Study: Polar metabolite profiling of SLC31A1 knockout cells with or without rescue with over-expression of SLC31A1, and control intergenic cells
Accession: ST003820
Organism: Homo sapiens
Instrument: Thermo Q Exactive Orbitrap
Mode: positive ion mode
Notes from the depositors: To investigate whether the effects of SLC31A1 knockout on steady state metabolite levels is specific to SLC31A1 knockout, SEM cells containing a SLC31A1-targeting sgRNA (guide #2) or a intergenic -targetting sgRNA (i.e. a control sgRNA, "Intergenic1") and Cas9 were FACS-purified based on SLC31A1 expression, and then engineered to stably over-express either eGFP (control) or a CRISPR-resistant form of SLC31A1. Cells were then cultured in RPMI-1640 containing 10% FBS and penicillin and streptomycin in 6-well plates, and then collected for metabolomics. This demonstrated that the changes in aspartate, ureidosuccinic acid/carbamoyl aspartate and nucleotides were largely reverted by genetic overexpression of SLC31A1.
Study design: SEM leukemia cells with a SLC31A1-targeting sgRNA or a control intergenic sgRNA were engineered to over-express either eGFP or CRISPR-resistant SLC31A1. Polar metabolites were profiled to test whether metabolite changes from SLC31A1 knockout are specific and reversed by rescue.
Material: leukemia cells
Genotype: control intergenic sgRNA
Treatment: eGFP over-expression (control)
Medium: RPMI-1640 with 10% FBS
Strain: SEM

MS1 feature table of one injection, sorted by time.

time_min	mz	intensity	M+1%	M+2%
8.62	375.199	7.9e5	-	-
8.62	324.028	5.7e5	-	-
8.62	218.066	5.3e5	-	-
8.62	144.065	5.3e5	-	-
8.62	183.076	5.2e5	-	-
8.62	142.061	4.7e5	-	-
8.62	332.147	4.4e5	-	-
8.62	366.976	4.2e5	-	-
8.62	313.176	4.1e5	-	-
8.62	325.093	4.0e5	-	-
8.62	126.055	3.9e5	-	-
8.62	265.103	3.7e5	-	-
8.62	244.092	3.6e5	-	-
8.62	430.230	3.5e5	-	-
8.62	230.066	3.4e5	-	-
8.62	317.182	3.2e5	-	-
8.62	112.051	3.1e5	-	-
8.62	275.135	2.9e5	-	-
8.62	278.087	2.5e5	-	-
8.62	276.196	2.0e5	-	-
8.62	258.059	1.9e5	-	-
8.64	402.068	1.1e6	-	-
8.64	191.102	8.8e5	-	-
8.64	401.071	5.7e5	-	-
8.64	263.000	5.1e5	-	-
8.64	191.066	4.1e5	-	-
8.64	248.076	4.0e5	-	-
8.64	155.107	3.9e5	-	-
8.64	566.000	3.5e5	-	-
8.64	193.133	3.0e5	-	-
8.64	166.071	2.9e5	-	-
8.64	200.164	2.8e5	-	-
8.64	190.119	2.7e5	-	-
8.67	336.022	1.6e6	-	-
8.67	338.342	1.4e6	-	-
8.67	257.048	8.8e5	-	-
8.67	342.120	8.2e5	-	-
8.67	246.061	6.3e5	-	-
8.67	314.085	6.1e5	-	-
8.67	364.017	5.7e5	-	-
8.67	335.025	5.2e5	-	-
8.67	430.063	4.7e5	-	-
8.67	146.045	4.0e5	-	-
8.67	200.055	3.7e5	-	-
8.67	360.140	3.2e5	-	-
8.67	172.024	2.8e5	-	-
8.67	288.055	2.7e5	-	-
8.67	190.034	2.6e5	-	-
8.67	446.094	2.4e5	-	-
8.67	208.045	2.4e5	-	-
8.67	336.326	2.1e5	-	-
8.70	118.050	1.1e6	-	-
8.70	236.076	1.0e6	-	-
8.70	202.071	4.5e5	-	-
8.70	156.029	4.1e5	-	-
8.70	154.061	3.9e5	-	-
8.70	307.026	3.5e5	-	-
8.70	237.071	3.3e5	-	-
8.70	188.055	3.1e5	-	-
8.70	134.045	2.1e5	-	-
8.70	323.071	2.0e5	-	-
8.70	189.050	1.9e5	-	-
8.70	306.081	1.7e5	-	-
8.72	205.082	2.1e6	-	-
8.72	302.071	2.0e6	-	-
8.72	155.081	9.5e5	-	-
8.72	184.144	7.3e5	-	-
8.72	213.087	4.4e5	-	-
8.72	176.055	3.7e5	-	-
8.72	168.032	3.7e5	-	-
8.72	128.034	2.9e5	-	-
8.72	140.034	2.4e5	-	-
8.72	98.071	2.0e5	-	-
8.72	328.114	1.8e5	-	-
8.72	174.040	1.8e5	-	-
8.75	301.074	6.2e5	-	-
8.75	344.041	4.1e5	-	-
8.75	227.066	3.9e5	-	-
8.75	506.107	3.8e5	-	-
8.75	159.040	3.4e5	-	-
8.75	112.039	2.2e5	-	-
8.75	236.014	1.8e5	-	-
8.75	718.022	1.6e5	-	-
8.78	393.050	1.5e6	-	-
8.78	161.056	9.4e5	-	-
8.78	181.037	5.8e5	-	-
8.78	86.096	5.4e5	-	-
8.78	380.048	4.8e5	-	-
8.78	550.062	4.7e5	-	-
8.78	80.948	4.7e5	-	-
8.78	609.058	3.6e5	-	-
8.80	336.053	2.4e6	-	-
8.80	285.047	2.1e6	-	-
8.80	442.059	1.9e6	-	-
8.80	283.049	1.4e6	-	-
8.80	179.040	1.3e6	-	-
8.80	503.051	1.3e6	-	-
8.80	292.103	1.1e6	-	-
8.80	450.048	1.1e6	-	-
8.80	707.076	1.0e6	-	-
